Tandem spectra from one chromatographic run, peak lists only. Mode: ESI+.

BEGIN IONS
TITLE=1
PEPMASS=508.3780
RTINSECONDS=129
86.0970 5
104.1072 47
166.0629 7
177.1073 5
184.0728 61
283.1764 45
292.3012 27
310.3122 18
390.2782 7
446.3039 24
464.3147 190
465.3798 149
482.3050 10
482.3377 14
482.4060 219
491.2907 17
506.7757 7
508.3765 999
END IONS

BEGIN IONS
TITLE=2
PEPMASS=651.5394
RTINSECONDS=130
184.0715 999
185.0749 201
186.0760 31
327.2026 104
350.3091 59
464.3123 40
465.3766 37
482.4096 47
508.3772 851
508.4518 26
509.4044 147
526.2854 49
526.3795 280
526.4319 647
593.4860 75
616.3972 28
634.3583 34
651.5459 321
END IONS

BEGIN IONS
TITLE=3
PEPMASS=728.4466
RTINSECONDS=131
184.0727 187
651.4376 124
651.5383 12
658.3096 12
660.4242 999
728.4493 308
END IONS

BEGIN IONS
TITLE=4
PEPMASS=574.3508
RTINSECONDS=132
137.0584 17
184.0723 42
195.0352 203
211.0972 69
266.2832 24
334.1061 27
336.2191 20
339.2878 20
341.3067 101
364.2610 188
390.2769 24
433.3347 33
454.1896 29
487.2787 235
491.2522 29
546.3533 999
556.3445 40
574.3513 691
END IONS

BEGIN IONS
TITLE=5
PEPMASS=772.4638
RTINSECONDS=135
184.0724 132
489.3532 52
506.3651 10
613.3478 61
614.1760 10
670.3093 12
672.4230 999
672.5191 20
754.4445 11
754.4739 12
772.4752 278
END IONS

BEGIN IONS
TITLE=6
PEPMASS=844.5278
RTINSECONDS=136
184.0723 117
506.3578 8
588.1933 14
613.3506 11
650.1420 27
650.4406 90
672.4270 148
731.4030 8
754.4677 10
772.3531 9
772.3995 13
772.4728 172
772.5609 10
784.4156 101
808.4813 9
808.5254 20
826.5237 105
844.5328 999
END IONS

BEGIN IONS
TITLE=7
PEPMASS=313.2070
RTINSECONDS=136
56.9689 17
91.0544 239
91.0658 66
149.0219 999
170.1127 91
205.0840 66
295.1909 666
295.2125 239
313.2059 882
END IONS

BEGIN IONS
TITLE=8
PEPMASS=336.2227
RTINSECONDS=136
56.9695 18
136.9315 13
149.0196 46
149.0264 12
170.1164 21
205.0870 28
251.1412 21
252.9865 26
295.1959 789
312.2222 17
313.2050 999
313.2462 60
319.3038 17
331.2184 168
END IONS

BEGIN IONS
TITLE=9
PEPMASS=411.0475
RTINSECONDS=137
59.0628 98
195.0402 11
217.0170 999
232.9787 11
295.1958 226
310.1742 13
312.2284 13
313.2054 671
327.2213 17
331.2152 88
336.2209 53
353.2342 18
355.2504 32
377.2007 64
377.2669 128
377.3122 39
411.0475 153
END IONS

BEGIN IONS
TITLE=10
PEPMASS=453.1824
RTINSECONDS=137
217.0166 999
259.0657 93
295.1950 95
313.2045 358
319.1987 53
327.2247 18
331.2143 59
336.2239 28
354.2248 33
355.2483 38
377.1995 58
377.2714 85
393.1733 26
411.0456 126
411.0730 38
411.3769 89
411.3963 35
453.1875 106
END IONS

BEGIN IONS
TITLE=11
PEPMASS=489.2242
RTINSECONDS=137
148.8873 90
217.0178 675
232.9829 283
250.9934 169
259.0659 115
269.0047 122
295.1951 106
313.2057 492
319.1976 85
331.2151 97
377.2906 68
411.0514 114
411.3792 89
453.1840 283
453.2549 98
453.3186 135
471.2015 131
489.2214 999
END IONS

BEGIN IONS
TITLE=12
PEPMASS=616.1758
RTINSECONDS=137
184.0726 99
195.0353 9
449.3257 7
453.1840 32
471.2039 8
475.3348 8
489.2211 25
498.1487 9
498.1739 6
506.3629 29
513.2199 7
524.3714 478
557.1641 100
573.3336 9
573.3898 11
573.4194 78
614.2313 7
616.1768 999
END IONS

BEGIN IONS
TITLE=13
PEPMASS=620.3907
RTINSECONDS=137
184.0719 102
453.1820 17
489.2204 12
498.1511 27
506.3605 19
524.3707 227
557.1627 151
573.4207 39
616.1782 999
616.3719 32
616.4095 11
620.3935 244
END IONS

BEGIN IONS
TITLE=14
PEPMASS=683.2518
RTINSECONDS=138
146.8714 18
184.0720 309
324.9064 54
342.9169 35
427.0130 322
445.0218 253
484.1230 25
524.3717 42
557.1712 22
604.3967 18
616.1824 70
618.1818 124
620.4034 35
650.4403 745
662.4360 699
677.4325 22
678.4357 999
683.2548 475
END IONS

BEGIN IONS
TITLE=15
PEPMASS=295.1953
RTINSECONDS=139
56.9692 32
59.0631 25
101.1067 70
109.1001 10
116.9677 196
134.9798 56
138.0359 17
152.9860 67
195.0358 960
225.1171 36
237.0821 984
237.1041 15
277.2621 16
295.1948 999
END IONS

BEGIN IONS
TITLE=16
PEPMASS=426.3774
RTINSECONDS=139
59.0639 396
85.0289 130
149.0218 61
195.0346 608
211.0330 60
237.0815 507
277.2691 103
295.1939 258
295.2390 114
313.2047 999
331.2148 221
331.2349 90
345.2111 138
363.2343 79
387.2885 114
405.1905 125
405.3053 468
405.3434 133
END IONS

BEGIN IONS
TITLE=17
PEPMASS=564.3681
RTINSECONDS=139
184.0721 222
201.1111 76
239.1510 35
280.3004 46
298.3072 17
364.2624 101
369.3075 41
391.2848 25
408.2814 25
423.3185 41
423.3404 19
428.3739 999
435.3659 16
450.3633 42
452.3107 120
452.3778 48
546.3581 20
564.3657 582
END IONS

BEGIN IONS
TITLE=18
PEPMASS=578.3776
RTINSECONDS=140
184.0735 594
201.1112 74
215.0872 23
266.2839 41
364.2660 131
391.2879 25
423.3112 78
428.3751 811
434.3118 33
437.3317 76
450.2971 25
450.3670 30
452.3178 85
452.3814 58
546.3560 23
564.3204 27
564.3661 999
578.3849 708
END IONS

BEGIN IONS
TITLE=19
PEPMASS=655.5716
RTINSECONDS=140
59.0632 117
184.0726 656
201.1131 53
226.1816 62
364.2631 199
428.3751 494
437.3183 93
452.3034 60
452.3153 56
479.3374 65
546.3666 104
564.3657 934
578.3832 968
578.4158 84
579.5079 312
579.5408 110
620.3693 52
655.5713 999
END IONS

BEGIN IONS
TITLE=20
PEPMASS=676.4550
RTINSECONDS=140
184.0723 286
364.2590 10
428.3741 68
437.3335 10
557.1657 29
564.3283 11
564.3652 89
578.3848 160
579.5119 65
616.1779 906
618.1826 40
637.3862 12
655.4130 33
655.5758 210
676.4492 999
END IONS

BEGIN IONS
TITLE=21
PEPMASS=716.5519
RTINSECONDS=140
184.0725 217
557.1650 42
564.3707 30
575.3859 16
578.3775 40
579.5124 21
616.1768 998
618.1760 67
655.5759 71
657.3231 15
657.3635 14
676.1946 15
676.2315 35
676.3569 20
676.4423 999
698.4220 34
699.5244 67
716.5528 456
END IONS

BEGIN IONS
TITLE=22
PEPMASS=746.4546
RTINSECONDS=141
184.0725 247
533.3860 9
557.1633 14
575.3972 25
616.1786 188
655.5812 24
658.3943 9
676.4448 207
680.3788 9
688.4462 33
698.4150 25
699.5198 39
716.1796 9
716.4379 329
716.5550 324
728.4429 15
744.1103 11
746.4608 999
END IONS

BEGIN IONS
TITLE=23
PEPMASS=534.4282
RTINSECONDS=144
59.0627 118
184.0715 19
195.0333 23
283.1789 93
285.2831 15
310.3123 58
341.3046 999
393.2286 34
410.3741 386
421.2709 41
464.3125 187
465.3771 15
480.8037 20
482.3243 871
482.3616 102
482.3842 27
482.4080 104
534.4277 339
END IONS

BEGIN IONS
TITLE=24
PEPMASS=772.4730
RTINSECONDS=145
184.0724 243
467.3362 31
467.3705 15
506.3596 32
524.3705 90
588.3365 15
588.3679 17
608.3917 999
714.4303 16
772.4785 371
END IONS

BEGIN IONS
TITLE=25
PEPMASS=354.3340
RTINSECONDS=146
71.0887 51
81.0706 50
95.0860 44
97.1022 45
193.1600 71
217.2006 42
225.1812 41
238.1571 50
301.2990 41
309.3047 98
312.1739 57
319.2973 65
321.2107 851
321.2395 55
321.9655 68
337.3083 244
339.2212 999
354.3382 721
END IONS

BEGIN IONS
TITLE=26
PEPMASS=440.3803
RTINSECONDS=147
59.0626 60
163.0795 18
184.0701 38
268.2998 143
321.2131 129
337.3165 33
339.2204 128
339.2588 22
343.1424 15
350.3077 59
354.2984 15
354.3378 137
355.3275 40
360.3645 999
380.2485 18
380.2566 23
408.3633 36
440.3853 29
END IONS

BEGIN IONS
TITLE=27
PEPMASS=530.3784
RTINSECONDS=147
124.9988 10
166.0632 29
184.0739 999
258.1083 29
341.3068 110
447.2911 40
471.3044 57
506.3594 289
524.3715 801
530.3777 154
END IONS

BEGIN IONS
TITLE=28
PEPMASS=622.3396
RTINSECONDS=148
104.1067 22
184.0730 999
195.0352 17
341.3085 21
371.0531 22
372.0568 47
425.3264 346
481.3520 22
487.2802 80
489.2825 20
503.2503 63
506.2870 37
546.3535 122
548.3493 90
562.3236 323
562.3746 19
566.3449 298
622.3353 91
END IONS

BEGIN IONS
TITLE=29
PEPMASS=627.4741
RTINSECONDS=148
104.1072 19
184.0731 271
425.3232 47
447.2138 13
477.2348 15
487.2750 14
503.2518 20
506.2945 19
546.3507 20
548.3553 29
562.3210 77
566.3461 43
566.3937 11
622.3413 148
622.4080 999
627.4673 137
END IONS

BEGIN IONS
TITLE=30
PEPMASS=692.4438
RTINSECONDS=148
184.0725 288
425.3219 48
468.3298 15
477.2273 22
503.2597 29
506.2872 17
546.3561 19
562.3216 58
566.3569 36
566.3935 25
622.0529 18
622.3440 149
622.4041 999
627.3322 29
627.3655 21
627.4680 208
634.4114 16
692.4460 604
END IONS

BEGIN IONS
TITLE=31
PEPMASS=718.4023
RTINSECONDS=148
184.0730 339
425.3302 26
506.3604 48
524.3719 999
562.3309 25
566.3376 27
622.3394 100
622.4057 510
627.3419 18
627.4020 25
627.4682 119
634.3583 15
634.4035 26
660.4141 19
674.4236 24
692.3624 23
692.4480 700
718.4093 294
END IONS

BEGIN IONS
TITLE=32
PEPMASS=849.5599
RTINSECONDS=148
184.0727 183
506.3593 61
524.3715 999
562.3405 18
622.3229 21
622.3425 31
622.4099 238
627.4670 47
632.1696 15
634.3973 20
674.4156 15
682.2630 15
692.4465 298
718.4014 185
718.4547 325
831.4877 39
831.5448 20
849.5656 189
END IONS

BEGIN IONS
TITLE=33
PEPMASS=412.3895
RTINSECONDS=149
59.0631 881
184.0727 27
217.0168 288
218.0202 325
232.9837 15
269.0194 21
352.0669 14
371.2237 233
371.2558 11
376.3199 220
395.3180 11
412.3907 999
END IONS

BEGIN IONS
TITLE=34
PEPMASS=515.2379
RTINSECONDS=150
146.8737 17
148.8875 31
232.9823 107
250.9931 117
269.0038 102
287.0126 11
321.2086 26
339.2236 14
341.3058 67
381.2990 15
385.2853 25
412.3867 31
443.2525 69
461.2639 370
481.2311 14
504.3059 594
504.3984 16
515.2390 999
END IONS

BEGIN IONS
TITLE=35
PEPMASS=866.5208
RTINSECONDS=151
184.0727 95
397.2227 12
415.2317 11
483.3687 11
515.2416 24
653.4614 23
670.4077 8
671.4613 10
683.4467 72
688.3658 11
688.4510 699
807.4391 135
808.4999 9
808.5457 9
808.5870 11
848.5184 19
866.5145 999
END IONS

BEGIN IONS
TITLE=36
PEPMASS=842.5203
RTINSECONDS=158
184.0723 87
525.1849 21
581.2421 65
637.3072 110
695.3588 999
695.4434 24
824.5136 61
842.5192 659
END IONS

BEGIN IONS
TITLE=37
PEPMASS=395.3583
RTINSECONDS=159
149.0272 15
184.0751 26
195.0353 18
201.0431 68
219.0526 43
301.2902 35
319.3016 121
319.3196 26
336.3264 120
337.3099 36
354.3394 242
355.3255 40
375.1372 32
376.3188 999
377.3382 16
392.2603 21
392.2975 146
392.3259 27
END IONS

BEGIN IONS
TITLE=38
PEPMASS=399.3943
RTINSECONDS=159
201.0422 45
212.1992 41
219.0515 45
228.1948 59
256.9667 34
299.1585 62
301.2928 53
319.3012 174
336.3259 236
337.3189 36
338.9764 53
353.3526 43
354.3367 537
376.3198 999
381.3261 42
392.2883 143
395.0709 36
395.3669 187
END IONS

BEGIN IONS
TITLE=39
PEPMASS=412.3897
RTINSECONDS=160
59.0633 999
217.0152 12
218.0189 16
219.0521 11
319.2977 21
336.3274 38
354.3378 59
376.3199 105
392.2937 17
395.3629 19
399.2487 17
399.3305 17
412.3911 843
END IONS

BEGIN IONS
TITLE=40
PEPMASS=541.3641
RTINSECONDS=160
149.0739 36
195.0355 19
239.1467 38
336.3300 29
347.2298 20
354.3475 41
376.3242 52
392.2819 67
410.2986 101
411.1048 21
411.3039 204
412.3077 22
412.3884 999
435.3663 206
452.3069 105
452.3963 117
523.3582 91
541.3583 37
END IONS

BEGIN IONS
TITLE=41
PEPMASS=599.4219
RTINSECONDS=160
59.0628 181
195.0363 64
317.2532 62
334.2728 210
410.2953 111
411.3059 781
412.3518 75
412.3895 999
435.3655 241
435.3850 120
452.2980 88
452.3083 140
452.3939 240
497.2181 69
523.3555 383
541.3569 58
541.3743 118
599.4251 923
END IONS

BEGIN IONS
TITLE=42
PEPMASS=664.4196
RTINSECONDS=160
184.0724 454
411.3050 16
412.3901 12
435.3720 7
523.3560 10
524.3770 14
541.3744 8
599.4196 37
606.3728 13
646.4069 12
648.3832 5
650.4377 503
664.4199 999
END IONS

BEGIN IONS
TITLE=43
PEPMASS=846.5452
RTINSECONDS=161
184.0726 167
478.3321 21
650.4414 64
664.4175 279
769.4733 13
792.5168 15
810.5322 63
828.5413 731
828.6744 8
843.8719 8
846.5521 999
END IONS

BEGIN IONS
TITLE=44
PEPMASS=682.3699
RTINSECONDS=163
184.0736 98
212.2025 36
222.1942 35
229.2006 38
302.2921 147
319.3000 88
320.3036 476
336.3274 152
337.3313 619
338.3121 137
355.2773 83
355.3419 999
356.3218 138
445.0207 67
446.0311 36
506.3523 44
622.0419 72
682.3676 260
END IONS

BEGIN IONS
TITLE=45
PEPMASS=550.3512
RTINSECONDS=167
159.0652 137
184.0765 35
240.0976 38
264.0636 91
265.2648 42
339.2911 70
357.2993 69
391.3444 81
392.2622 27
392.2941 215
408.3017 24
473.2993 26
508.3786 999
508.4302 22
532.3380 291
532.3790 52
532.4124 66
550.3499 423
END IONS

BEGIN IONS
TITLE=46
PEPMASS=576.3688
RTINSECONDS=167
159.0653 133
184.0740 97
195.0343 46
264.0600 98
294.3157 84
307.2934 56
308.0886 90
308.1096 47
339.2898 59
391.3478 46
392.2919 395
508.3770 999
532.3393 319
532.3932 150
550.2922 42
550.3495 471
550.3907 84
576.3645 527
END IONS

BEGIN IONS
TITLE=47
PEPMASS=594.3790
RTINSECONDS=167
184.0744 187
307.2980 84
308.0878 164
339.2919 83
341.3058 629
392.2896 465
453.3517 187
482.3180 173
508.3741 999
532.3333 169
532.3768 195
550.3527 454
550.4180 82
576.3138 84
576.3669 777
576.3986 193
576.5143 96
594.3757 652
END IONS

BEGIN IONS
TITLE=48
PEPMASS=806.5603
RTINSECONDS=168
184.0720 233
411.0521 9
503.3229 9
508.3778 10
547.3962 13
594.3792 13
669.5228 12
686.3755 8
686.3947 17
686.4383 102
686.5460 103
688.3525 11
688.4543 319
688.5571 31
770.5297 36
788.4981 18
788.5389 38
806.5543 999
END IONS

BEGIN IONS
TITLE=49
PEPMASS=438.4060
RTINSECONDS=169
59.0626 173
184.0726 13
239.1496 42
311.2635 15
311.2950 999
339.2910 27
372.0577 15
380.2414 16
421.3543 24
429.0541 17
430.3142 15
430.3450 15
430.3896 912
438.4076 256
END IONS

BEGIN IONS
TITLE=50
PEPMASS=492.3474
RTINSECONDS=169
163.0142 30
239.1460 138
307.0992 19
311.2950 687
339.2993 17
363.1712 61
380.1747 17
390.9729 74
407.0216 17
408.9870 59
421.3636 17
430.3884 999
433.2789 41
438.2617 51
438.2900 18
438.4038 622
475.3062 80
492.3445 743
END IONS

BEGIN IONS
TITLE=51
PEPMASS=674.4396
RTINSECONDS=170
184.0723 258
439.3440 5
461.3235 12
481.3534 19
503.3717 19
533.3903 5
557.1616 9
585.3199 12
614.1862 31
616.1784 157
622.4098 263
626.3828 6
644.3912 94
644.4522 6
644.5237 22
672.2982 6
674.4408 999
END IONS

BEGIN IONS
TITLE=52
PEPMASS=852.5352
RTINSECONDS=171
184.0727 209
503.3711 10
614.1838 20
616.1780 181
622.4076 71
644.3986 23
644.4884 9
669.4798 13
674.2292 24
674.3676 9
674.4390 823
711.4797 9
793.4647 35
834.4941 19
834.5406 33
849.8492 10
852.5414 999
END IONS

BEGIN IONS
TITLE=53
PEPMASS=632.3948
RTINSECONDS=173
151.0741 11
169.0857 11
184.0731 35
225.1105 23
341.3050 49
392.2895 10
395.3131 8
449.2424 18
491.3721 722
493.4137 7
510.2987 42
510.3910 487
573.1617 9
589.3544 14
614.1682 13
614.3777 73
630.3949 8
632.3925 999
END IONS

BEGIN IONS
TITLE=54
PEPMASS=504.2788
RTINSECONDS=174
294.3160 474
312.3265 187
392.2924 50
423.2867 20
448.3200 193
461.2353 24
466.3302 999
504.2790 62
END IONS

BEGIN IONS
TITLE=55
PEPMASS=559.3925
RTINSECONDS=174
59.0641 55
195.0423 23
294.3152 345
312.3259 184
392.2839 20
392.3041 20
423.2912 14
443.2236 45
448.3174 140
461.2323 162
466.2810 14
466.3293 999
504.2788 198
504.3219 16
504.3512 33
504.3952 22
504.4209 38
559.3962 145
END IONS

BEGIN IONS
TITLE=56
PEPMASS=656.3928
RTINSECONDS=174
294.3166 234
312.3257 111
341.3008 44
365.2175 49
392.2876 51
447.3429 106
448.3155 226
461.2348 85
466.3307 999
489.3415 43
504.2825 193
504.4006 51
559.2386 46
559.3174 46
559.3878 230
559.4134 645
598.3965 52
656.3922 982
END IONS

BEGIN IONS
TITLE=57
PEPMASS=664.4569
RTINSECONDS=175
184.0721 383
294.3134 20
341.3062 11
447.3541 12
461.2408 10
466.3301 96
504.2814 21
507.3714 16
515.3719 12
559.4022 66
597.3237 14
604.3516 11
646.3960 16
656.1781 14
656.3953 184
656.5225 16
662.3790 10
664.4550 999
END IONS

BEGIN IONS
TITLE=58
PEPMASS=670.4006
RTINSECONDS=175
184.0728 255
341.3094 10
448.3158 16
466.3319 42
504.2834 12
529.3901 24
578.3467 11
604.3587 18
646.4192 13
656.3854 76
664.2903 13
664.4532 999
664.5324 11
END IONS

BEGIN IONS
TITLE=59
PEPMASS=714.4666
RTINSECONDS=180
184.0729 244
223.0644 62
225.0428 46
285.0109 82
299.0635 64
327.2011 33
355.0719 251
371.1028 275
493.4172 26
537.1511 25
537.4365 250
554.1804 62
554.3754 26
554.4646 656
573.4178 90
672.1326 75
696.4293 36
714.4680 999
END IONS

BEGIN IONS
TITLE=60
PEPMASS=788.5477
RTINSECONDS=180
184.0728 199
185.0754 5
355.0707 9
371.1029 11
420.2877 5
537.4382 14
554.1750 5
554.4658 38
573.4222 17
647.4894 8
672.1354 19
696.4200 12
714.1487 14
714.4722 214
752.4882 9
770.5352 110
788.5402 999
END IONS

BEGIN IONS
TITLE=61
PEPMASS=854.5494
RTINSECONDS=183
184.0723 112
671.4828 15
695.4932 7
713.4984 7
795.4761 21
796.5490 94
814.5571 412
818.5138 6
818.5422 8
836.5423 95
851.8385 6
854.5503 999
END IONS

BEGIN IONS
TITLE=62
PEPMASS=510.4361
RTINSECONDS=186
89.0598 17
104.1062 13
177.1116 48
184.0730 240
219.1744 12
283.1757 91
293.2851 14
299.2951 29
343.3226 19
433.3312 42
449.9978 29
450.2204 14
492.3005 11
492.3438 45
492.4085 15
493.4100 666
508.7423 21
510.4365 999
END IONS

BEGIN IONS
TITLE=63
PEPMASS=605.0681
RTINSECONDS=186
148.9058 16
217.0178 999
411.0477 703
429.0393 92
463.3413 14
520.1908 61
547.3337 16
587.0466 490
END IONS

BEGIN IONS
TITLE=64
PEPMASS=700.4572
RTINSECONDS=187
146.9810 10
184.0717 177
217.0170 155
344.9524 27
411.0465 112
411.0747 14
429.0461 71
517.3875 59
587.0452 66
605.0297 20
605.0648 56
605.1155 15
640.2836 14
640.3985 11
641.3810 88
641.4036 12
642.4111 9
700.4535 999
END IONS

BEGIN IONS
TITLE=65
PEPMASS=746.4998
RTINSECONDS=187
184.0718 200
217.0175 24
411.0150 14
411.0406 56
429.0363 14
429.0547 21
517.3923 74
587.0491 55
605.0579 38
640.4136 16
641.3878 99
698.2354 16
700.1828 18
700.3605 23
700.4560 999
700.5578 12
728.4624 17
746.4934 396
END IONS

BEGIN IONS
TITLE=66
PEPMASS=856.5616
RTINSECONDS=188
184.0719 154
697.5076 10
792.5207 11
810.5328 55
820.5344 12
828.5408 999
838.5165 15
838.5571 48
856.5631 709
END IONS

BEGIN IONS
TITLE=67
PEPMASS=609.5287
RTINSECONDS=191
59.0630 33
184.0736 33
269.0024 49
310.2754 56
367.2864 57
387.3073 264
415.2088 119
468.3691 51
499.3574 164
517.2536 305
517.3623 93
517.3821 37
539.3494 284
552.4001 217
552.4340 46
575.3117 70
575.4195 999
609.5258 374
END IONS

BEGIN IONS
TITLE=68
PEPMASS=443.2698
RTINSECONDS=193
191.0221 9
217.0168 402
309.2098 561
323.2254 141
327.2200 659
327.2878 20
341.2365 158
345.2318 55
345.2983 9
353.2328 13
359.2443 13
369.2679 13
383.2480 158
383.2824 19
401.2622 11
411.0466 105
411.3100 10
443.2674 999
END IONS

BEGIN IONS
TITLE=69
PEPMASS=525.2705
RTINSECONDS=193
184.0721 40
213.0042 31
309.2094 321
323.2256 108
327.2205 920
341.2360 267
345.2310 89
367.2820 29
369.2653 48
383.2458 179
391.2137 69
405.2267 78
411.0491 31
443.2673 999
443.3300 59
465.2481 444
483.2479 79
525.2725 220
END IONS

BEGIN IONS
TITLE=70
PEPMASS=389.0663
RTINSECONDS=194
116.9677 182
134.9783 28
152.9886 20
195.0354 999
329.0065 17
371.0547 151
389.0648 29
END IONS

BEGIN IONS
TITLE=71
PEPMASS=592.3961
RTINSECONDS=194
148.8885 28
175.0444 82
184.0743 49
195.0345 999
201.1144 38
232.9819 54
264.0605 31
329.0078 45
343.2606 79
361.2844 34
371.0523 261
389.0586 40
392.2862 110
426.9978 54
427.2951 98
427.3395 78
445.0223 42
592.4037 188
END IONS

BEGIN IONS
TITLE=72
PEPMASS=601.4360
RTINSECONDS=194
59.0623 159
149.0723 18
195.0340 75
201.1107 12
294.3123 11
336.2888 36
361.2856 13
371.0502 38
392.2957 29
413.3195 226
427.2914 17
427.3449 13
481.2130 14
525.3711 97
541.2316 18
543.3814 91
592.3965 68
601.4351 999
END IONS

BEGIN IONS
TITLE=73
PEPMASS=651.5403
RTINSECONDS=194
184.0728 31
269.0054 69
325.0320 42
371.0530 29
413.3179 283
481.2115 33
496.4043 67
503.2395 149
517.2582 39
525.3694 151
543.3790 137
577.2739 249
592.3908 65
601.4335 999
619.0107 36
637.2949 58
637.4254 87
651.5441 210
END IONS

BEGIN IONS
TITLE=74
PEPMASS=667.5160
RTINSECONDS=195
309.2106 111
327.2203 164
341.2350 29
383.2503 41
399.2930 44
413.3159 73
503.2430 48
525.3712 56
543.3832 62
577.2748 90
601.4359 449
607.4918 29
637.2833 37
651.4152 49
651.4515 92
651.5402 190
665.4150 39
667.5189 999
END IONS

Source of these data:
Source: Rattus norvegicus
Preparation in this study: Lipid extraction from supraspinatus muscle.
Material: supraspinatus muscle
Setting: left shoulder
Health: rotator cuff tear
Time: 30 days after surgery
Title: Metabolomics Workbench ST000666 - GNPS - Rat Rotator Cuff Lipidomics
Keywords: Metabolomics Workbench, ST000666, MS analysis
